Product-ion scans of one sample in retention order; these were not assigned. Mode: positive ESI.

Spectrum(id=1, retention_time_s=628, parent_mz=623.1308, peak_list=[(257.046, 18), (275.055, 8), (303.030, 6), (305.078, 68), (306.076, 7), (329.010, 48), (330.013, 8), (338.177, 4), (341.079, 7), (347.015, 5), (531.074, 31), (549.081, 8), (559.071, 15), (563.097, 11), (591.096, 100), (592.101, 18), (593.088, 7), (623.123, 37)])

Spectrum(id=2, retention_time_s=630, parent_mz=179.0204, peak_list=[(101.003, 100), (119.049, 15), (139.964, 6), (163.040, 4)])

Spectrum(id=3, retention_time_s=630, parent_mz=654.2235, peak_list=[(279.102, 4), (303.101, 10), (317.080, 100), (318.082, 15), (321.111, 9), (636.202, 6)])

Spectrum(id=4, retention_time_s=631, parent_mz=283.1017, peak_list=[(95.081, 9), (99.086, 7), (101.004, 7), (121.030, 10), (163.150, 10), (180.981, 9), (212.045, 7), (213.059, 7), (214.053, 7), (229.048, 100), (239.028, 15), (240.081, 9), (251.075, 7), (253.042, 11), (253.064, 10), (254.151, 6), (255.103, 17), (268.070, 36)])

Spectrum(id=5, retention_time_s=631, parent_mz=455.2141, peak_list=[(137.060, 16), (151.038, 14), (177.056, 19), (203.110, 22), (205.087, 22), (205.124, 100), (206.127, 19), (217.083, 21), (223.094, 31), (235.097, 19), (369.128, 17), (381.131, 88), (382.131, 17), (387.144, 94), (388.146, 17), (399.143, 70), (409.201, 26), (437.191, 20)])

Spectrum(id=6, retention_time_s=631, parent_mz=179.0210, peak_list=[(101.003, 100), (119.051, 16)])

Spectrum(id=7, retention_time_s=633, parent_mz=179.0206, peak_list=[(91.056, 15), (101.003, 100), (102.010, 4), (103.001, 5), (119.050, 29), (163.040, 4)])

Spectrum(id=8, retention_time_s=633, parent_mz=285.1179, peak_list=[(229.051, 100), (230.053, 14)])

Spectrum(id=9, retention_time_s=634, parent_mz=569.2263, peak_list=[(229.050, 85), (230.053, 11), (285.113, 100), (286.116, 17)])

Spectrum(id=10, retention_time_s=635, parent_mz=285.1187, peak_list=[(229.052, 100), (230.053, 10)])

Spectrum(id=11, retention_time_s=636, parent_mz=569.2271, peak_list=[(229.050, 74), (230.052, 10), (285.112, 100), (286.115, 15)])

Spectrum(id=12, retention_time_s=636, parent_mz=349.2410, peak_list=[(289.213, 19), (307.094, 100), (308.094, 27)])

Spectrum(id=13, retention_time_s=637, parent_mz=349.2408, peak_list=[(289.213, 22), (307.094, 100), (308.096, 23), (309.103, 5)])

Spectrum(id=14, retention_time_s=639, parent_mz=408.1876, peak_list=[(352.118, 100), (353.121, 20)])

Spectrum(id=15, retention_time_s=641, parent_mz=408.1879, peak_list=[(352.118, 100), (353.121, 21)])

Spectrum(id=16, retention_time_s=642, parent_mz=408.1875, peak_list=[(352.118, 100), (353.122, 19)])

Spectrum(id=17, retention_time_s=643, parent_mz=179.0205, peak_list=[(91.054, 10), (101.003, 100), (102.001, 6), (119.050, 20), (162.975, 4)])

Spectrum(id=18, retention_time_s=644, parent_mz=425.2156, peak_list=[(109.101, 5), (135.117, 6), (153.128, 8), (199.017, 100), (200.019, 9), (201.013, 12), (267.078, 9), (321.125, 12), (389.188, 6), (407.198, 17)])

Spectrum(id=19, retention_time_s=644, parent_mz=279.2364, peak_list=[(79.021, 12), (81.072, 21), (93.070, 21), (95.085, 100), (123.118, 25), (125.093, 15), (141.135, 11), (149.020, 24), (173.129, 11), (189.167, 26), (195.135, 12), (215.032, 19), (219.207, 15), (223.178, 13), (231.060, 40), (233.077, 14), (241.071, 11), (279.234, 99)])

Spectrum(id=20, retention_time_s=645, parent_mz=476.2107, peak_list=[(386.135, 100), (387.137, 16), (444.178, 59), (444.232, 5), (445.175, 5), (459.120, 6)])

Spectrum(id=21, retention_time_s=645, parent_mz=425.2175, peak_list=[(109.101, 4), (135.117, 5), (153.128, 9), (177.164, 4), (199.017, 100), (200.020, 9), (201.014, 13), (267.079, 10), (321.125, 17), (389.188, 11), (406.200, 4), (407.199, 27), (408.202, 6)])

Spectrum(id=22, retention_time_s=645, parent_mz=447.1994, peak_list=[(199.016, 6), (201.015, 9), (220.998, 100), (222.994, 9), (249.182, 44)])

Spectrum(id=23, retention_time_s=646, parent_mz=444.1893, peak_list=[(109.101, 5), (135.115, 6), (153.128, 7), (177.164, 5), (199.016, 100), (200.019, 12), (201.013, 34), (321.127, 5)])

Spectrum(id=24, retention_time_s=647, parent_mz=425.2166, peak_list=[(109.101, 4), (135.117, 5), (153.128, 8), (177.164, 4), (199.017, 100), (200.020, 8), (201.014, 13), (267.079, 9), (301.070, 7), (321.125, 17), (389.188, 12), (406.201, 5), (407.198, 27), (408.201, 6)])

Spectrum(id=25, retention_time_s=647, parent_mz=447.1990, peak_list=[(220.999, 100), (222.001, 15), (222.993, 14), (249.182, 47)])

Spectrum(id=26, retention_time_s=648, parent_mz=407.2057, peak_list=[(135.113, 6), (153.129, 8), (199.016, 100), (201.013, 15), (267.074, 5), (319.112, 4), (321.126, 6), (352.112, 33), (352.158, 5), (353.124, 6)])

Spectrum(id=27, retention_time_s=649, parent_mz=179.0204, peak_list=[(91.054, 5), (101.003, 100), (119.049, 21), (120.053, 4), (147.043, 4)])

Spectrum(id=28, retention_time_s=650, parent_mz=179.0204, peak_list=[(91.055, 4), (101.003, 100), (119.049, 20), (162.975, 5), (163.039, 9)])

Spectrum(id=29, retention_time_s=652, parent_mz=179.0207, peak_list=[(101.004, 100), (119.050, 24), (162.973, 4)])

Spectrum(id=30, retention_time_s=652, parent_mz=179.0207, peak_list=[(91.053, 8), (101.003, 100), (119.050, 33)])

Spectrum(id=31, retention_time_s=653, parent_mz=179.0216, peak_list=[(91.053, 6), (101.003, 100), (119.049, 29), (163.043, 5)])

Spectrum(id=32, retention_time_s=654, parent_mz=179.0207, peak_list=[(91.055, 8), (101.004, 100), (102.003, 6), (119.049, 25), (163.041, 8)])

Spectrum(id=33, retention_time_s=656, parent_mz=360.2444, peak_list=[(191.182, 5), (209.190, 25), (237.184, 16), (247.170, 7), (251.203, 6), (255.195, 16), (256.197, 6), (265.183, 9), (269.210, 100), (270.215, 18), (297.206, 58), (298.210, 14)])

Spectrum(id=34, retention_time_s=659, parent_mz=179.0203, peak_list=[(91.054, 4), (101.003, 100), (119.050, 24)])

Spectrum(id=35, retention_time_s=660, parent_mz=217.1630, peak_list=[(119.086, 100), (120.090, 14)])

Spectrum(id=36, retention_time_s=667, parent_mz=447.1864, peak_list=[(257.086, 5), (323.052, 100), (324.057, 14)])

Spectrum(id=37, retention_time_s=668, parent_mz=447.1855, peak_list=[(186.999, 7), (323.051, 100), (331.042, 4)])

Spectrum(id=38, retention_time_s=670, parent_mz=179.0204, peak_list=[(91.052, 7), (101.003, 100), (119.049, 20)])

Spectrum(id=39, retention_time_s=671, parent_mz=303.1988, peak_list=[(61.973, 47), (79.019, 66), (91.078, 47), (133.096, 46), (135.048, 46), (145.098, 66), (147.115, 47), (149.095, 50), (152.927, 63), (153.070, 47), (166.023, 46), (212.241, 100), (218.985, 51), (227.050, 46), (230.034, 48), (241.001, 52), (261.011, 45), (262.223, 49)])

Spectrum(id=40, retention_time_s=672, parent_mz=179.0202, peak_list=[(91.057, 4), (101.003, 100), (103.000, 5), (119.050, 19), (120.053, 5), (162.978, 4)])

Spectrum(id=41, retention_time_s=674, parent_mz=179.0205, peak_list=[(91.054, 12), (101.004, 100), (102.005, 4), (119.049, 24), (120.055, 5), (162.979, 4)])

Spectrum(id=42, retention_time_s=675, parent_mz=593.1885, peak_list=[(91.076, 5), (133.085, 7), (177.111, 6), (221.141, 8), (222.031, 17), (231.003, 4), (243.066, 5), (243.103, 8), (254.024, 8), (284.034, 11), (293.078, 100), (294.079, 12), (294.112, 5), (311.091, 6), (320.089, 5), (323.089, 78), (324.096, 16), (495.382, 7)])

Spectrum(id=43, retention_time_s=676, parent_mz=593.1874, peak_list=[(84.958, 5), (89.061, 12), (99.123, 4), (133.082, 6), (222.032, 6), (293.079, 53), (294.086, 9), (323.092, 100), (323.135, 6), (324.092, 5), (349.151, 4), (495.399, 7), (532.270, 6)])

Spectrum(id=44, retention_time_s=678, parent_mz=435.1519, peak_list=[(109.064, 7), (149.060, 7), (177.050, 7), (187.075, 8), (191.069, 16), (215.072, 21), (217.085, 6), (219.065, 100), (220.071, 11), (225.053, 6), (229.050, 22), (243.066, 81), (244.071, 58), (245.077, 10), (393.096, 6), (407.149, 60), (408.155, 15), (417.134, 9)])

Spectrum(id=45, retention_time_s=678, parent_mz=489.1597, peak_list=[(213.054, 13), (214.060, 100), (215.066, 21), (283.056, 9), (297.074, 10), (299.088, 6), (457.125, 5)])

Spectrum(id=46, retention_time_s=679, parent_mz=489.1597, peak_list=[(213.053, 12), (214.060, 100), (214.094, 4), (215.067, 18), (269.079, 6), (283.059, 10), (297.071, 12), (298.076, 4), (457.125, 5)])

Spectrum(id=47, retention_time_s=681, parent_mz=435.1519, peak_list=[(107.086, 21), (119.051, 21), (192.082, 21), (203.079, 20), (203.108, 19), (215.073, 25), (219.064, 99), (220.068, 37), (222.112, 77), (243.069, 91), (244.075, 77), (351.116, 30), (367.112, 42), (379.122, 84), (393.089, 23), (407.149, 100), (407.191, 50), (417.135, 26)])

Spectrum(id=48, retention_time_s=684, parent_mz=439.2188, peak_list=[(95.086, 9), (137.062, 5), (163.038, 13), (189.163, 5), (191.180, 37), (203.106, 19), (203.180, 33), (205.123, 66), (206.127, 8), (217.197, 10), (233.081, 7), (235.166, 7), (249.185, 10), (315.051, 29), (316.056, 6), (371.149, 15), (383.151, 100), (384.154, 27)])

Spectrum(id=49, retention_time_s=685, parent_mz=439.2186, peak_list=[(137.060, 23), (151.040, 8), (151.076, 15), (163.039, 39), (191.034, 6), (203.107, 38), (205.122, 100), (206.126, 10), (219.102, 11), (233.081, 16), (247.096, 9), (315.050, 10), (315.083, 12), (355.153, 5), (371.149, 34), (372.152, 8), (383.148, 39), (384.152, 11)])

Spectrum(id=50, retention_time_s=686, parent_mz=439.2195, peak_list=[(137.060, 24), (151.040, 5), (151.076, 16), (163.039, 41), (191.034, 7), (203.107, 42), (205.123, 100), (206.126, 12), (219.102, 14), (233.081, 21), (247.097, 12), (315.051, 6), (315.085, 14), (355.153, 6), (371.149, 36), (372.151, 9), (383.149, 52), (384.153, 13)])

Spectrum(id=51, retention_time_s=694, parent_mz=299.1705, peak_list=[(187.040, 7), (201.055, 11), (243.103, 100), (244.105, 16), (257.118, 70), (258.121, 12)])

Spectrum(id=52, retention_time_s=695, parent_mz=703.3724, peak_list=[(321.146, 82), (322.149, 13), (405.205, 100), (406.210, 23)])

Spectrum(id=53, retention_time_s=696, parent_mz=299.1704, peak_list=[(187.038, 6), (201.056, 9), (205.124, 5), (215.107, 5), (238.068, 5), (243.102, 100), (244.105, 14), (257.118, 67), (258.122, 9)])

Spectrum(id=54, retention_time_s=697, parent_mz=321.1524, peak_list=[(110.103, 14), (140.072, 16), (142.967, 13), (151.099, 19), (156.058, 13), (163.078, 13), (205.126, 23), (206.132, 22), (220.059, 16), (231.057, 19), (238.068, 100), (242.285, 56), (243.284, 13), (250.074, 25), (252.998, 18), (256.012, 13), (270.062, 20), (292.113, 45)])

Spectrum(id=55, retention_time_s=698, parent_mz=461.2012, peak_list=[(163.038, 1), (365.204, 1), (405.134, 10), (406.135, 3), (461.194, 100)])

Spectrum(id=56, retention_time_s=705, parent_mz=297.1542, peak_list=[(223.074, 7), (241.087, 100), (242.089, 18), (255.103, 14)])

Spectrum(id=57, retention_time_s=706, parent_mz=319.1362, peak_list=[(109.103, 16), (119.079, 9), (147.087, 9), (149.095, 9), (162.975, 47), (170.967, 11), (180.987, 79), (188.154, 9), (193.827, 10), (207.071, 13), (209.002, 11), (242.000, 10), (242.289, 36), (261.252, 9), (291.102, 100), (292.108, 13), (311.670, 11), (313.744, 9)])

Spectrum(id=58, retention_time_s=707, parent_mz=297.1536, peak_list=[(223.077, 6), (241.086, 100), (242.089, 16), (255.101, 14)])

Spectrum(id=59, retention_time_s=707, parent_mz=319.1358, peak_list=[(84.956, 2), (159.125, 2), (162.032, 2), (162.974, 20), (163.976, 2), (180.987, 8), (181.014, 3), (204.000, 2), (240.987, 7), (241.155, 3), (242.283, 6), (249.097, 2), (258.988, 4), (262.948, 2), (268.066, 2), (291.101, 6), (292.104, 2), (319.131, 100)])

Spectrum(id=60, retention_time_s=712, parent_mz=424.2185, peak_list=[(282.074, 5), (297.098, 5), (301.071, 6), (352.154, 4), (368.150, 100), (369.153, 26)])

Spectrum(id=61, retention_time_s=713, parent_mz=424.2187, peak_list=[(297.099, 5), (301.070, 4), (368.150, 100), (369.152, 24), (424.213, 15)])

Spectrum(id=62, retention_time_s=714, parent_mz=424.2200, peak_list=[(282.080, 5), (297.103, 8), (301.074, 6), (352.152, 5), (368.149, 100), (369.152, 21)])

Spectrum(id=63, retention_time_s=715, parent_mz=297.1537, peak_list=[(223.075, 9), (241.086, 100), (242.088, 16), (255.103, 66), (256.107, 12), (257.154, 11)])

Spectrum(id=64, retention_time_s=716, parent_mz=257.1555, peak_list=[(124.939, 52), (133.067, 62), (134.952, 74), (138.095, 65), (149.044, 71), (159.996, 55), (167.049, 78), (174.140, 73), (179.964, 93), (181.097, 55), (196.142, 57), (197.973, 100), (198.958, 53), (208.026, 47), (211.103, 54), (215.171, 50), (215.985, 58), (219.131, 55)])

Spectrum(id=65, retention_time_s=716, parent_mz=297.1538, peak_list=[(223.076, 5), (241.087, 45), (242.090, 7), (255.103, 35), (256.104, 5), (297.150, 100)])

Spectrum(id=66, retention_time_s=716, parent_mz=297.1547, peak_list=[(223.076, 10), (241.087, 100), (242.090, 15), (255.103, 77), (256.105, 13)])

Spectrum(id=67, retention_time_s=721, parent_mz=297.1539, peak_list=[(223.074, 8), (241.086, 100), (242.090, 10), (255.103, 76), (256.103, 9)])

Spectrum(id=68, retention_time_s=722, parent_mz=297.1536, peak_list=[(223.074, 8), (241.085, 100), (242.089, 11), (255.103, 52), (256.105, 6), (257.246, 11)])

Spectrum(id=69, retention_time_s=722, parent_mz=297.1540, peak_list=[(241.086, 100), (242.097, 10), (255.100, 26), (256.103, 5), (257.156, 5), (257.249, 6)])

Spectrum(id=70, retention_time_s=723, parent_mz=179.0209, peak_list=[(84.962, 5), (91.056, 6), (101.002, 100), (102.996, 5), (119.049, 48), (134.955, 5), (163.037, 7)])

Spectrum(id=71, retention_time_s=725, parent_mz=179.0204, peak_list=[(101.003, 100), (102.005, 5), (119.048, 31), (163.038, 7), (164.082, 9)])

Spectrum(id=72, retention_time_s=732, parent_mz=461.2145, peak_list=[(220.998, 100), (221.998, 8), (222.994, 10), (263.197, 63)])

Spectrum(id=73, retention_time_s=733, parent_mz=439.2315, peak_list=[(135.117, 6), (153.127, 8), (171.020, 4), (177.163, 4), (199.016, 100), (200.019, 9), (201.013, 12), (267.079, 10), (321.125, 15), (389.187, 9), (407.197, 23), (408.203, 5)])

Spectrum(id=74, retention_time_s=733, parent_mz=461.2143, peak_list=[(220.999, 100), (222.001, 8), (222.998, 10), (263.198, 56), (264.199, 7)])

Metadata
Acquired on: Maxis II HD Bruker q-TOF
Method: filtering window 3 Da
Material: NIH natural products library plate 15
Dataset: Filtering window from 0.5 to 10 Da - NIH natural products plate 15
